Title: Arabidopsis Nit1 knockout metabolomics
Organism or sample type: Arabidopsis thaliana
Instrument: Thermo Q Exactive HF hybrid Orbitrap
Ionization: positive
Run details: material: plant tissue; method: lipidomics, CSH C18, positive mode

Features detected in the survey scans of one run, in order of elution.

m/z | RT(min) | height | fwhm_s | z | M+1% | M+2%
659.537 | 5.41 | 8.0e5 | 2 | - | - | -
626.573 | 5.41 | 6.4e5 | 3 | 1 | 42 | -
923.517 | 5.41 | 4.9e5 | 2 | 1 | 72 | 49
788.626 | 5.42 | 3.9e6 | 4 | 1 | 49 | 13
773.532 | 5.42 | 1.6e6 | 3 | 1 | 36 | 9
931.564 | 5.43 | 5.5e5 | 6 | - | - | -
184.074 | 5.43 | 6.8e5 | 5 | - | - | -
190.644 | 5.43 | 6.3e5 | 4 | - | - | -
190.149 | 5.44 | 4.0e6 | 4 | 2 | 12 | -
190.394 | 5.44 | 2.7e6 | 4 | - | - | -
190.399 | 5.44 | 1.8e6 | 3 | - | - | -
814.642 | 5.44 | 1.5e6 | 7 | 1 | 42 | -
489.394 | 5.44 | 9.3e5 | 3 | 1 | 52 | -
595.527 | 5.44 | 6.9e5 | 3 | - | - | -
760.966 | 5.44 | 5.6e5 | 3 | - | - | -
766.401 | 5.44 | 4.5e5 | 2 | - | - | -
577.520 | 5.45 | 1.7e6 | 4 | 1 | 40 | -
311.258 | 5.46 | 3.8e6 | 3 | 1 | 21 | -
263.237 | 5.46 | 5.5e5 | 3 | - | - | -
610.541 | 5.46 | 5.1e5 | 4 | - | - | -
337.274 | 5.47 | 3.9e6 | 4 | 1 | 22 | -
593.515 | 5.47 | 3.9e6 | 4 | 1 | 39 | -
800.625 | 5.47 | 3.0e6 | 4 | 1 | 38 | 14
193.145 | 5.47 | 1.1e6 | 4 | - | - | -
755.568 | 5.47 | 8.0e5 | 2 | - | - | -
193.151 | 5.47 | 6.7e5 | 3 | - | - | -
193.396 | 5.47 | 5.8e5 | 3 | - | - | -
508.546 | 5.47 | 4.8e5 | 2 | - | - | -
756.554 | 5.48 | 1.5e6 | 3 | 1 | 44 | -
793.523 | 5.48 | 9.1e5 | 3 | 1 | 51 | -
854.592 | 5.48 | 6.4e5 | 2 | 1 | 38 | -
477.446 | 5.48 | 4.9e5 | 3 | - | - | -
1194.820 | 5.49 | 3.6e6 | 3 | 1 | 93 | 41
512.483 | 5.49 | 1.9e6 | 3 | 1 | 40 | -
141.001 | 5.51 | 4.3e6 | 46 | - | - | -
214.080 | 5.51 | 1.4e6 | 23 | - | - | -
556.531 | 5.52 | 2.4e6 | 3 | 1 | 37 | 9
929.505 | 5.53 | 2.0e6 | 3 | 1 | 73 | 38
619.530 | 5.53 | 1.1e6 | 3 | 1 | 53 | -
692.523 | 5.53 | 8.4e5 | 4 | 1 | 50 | -
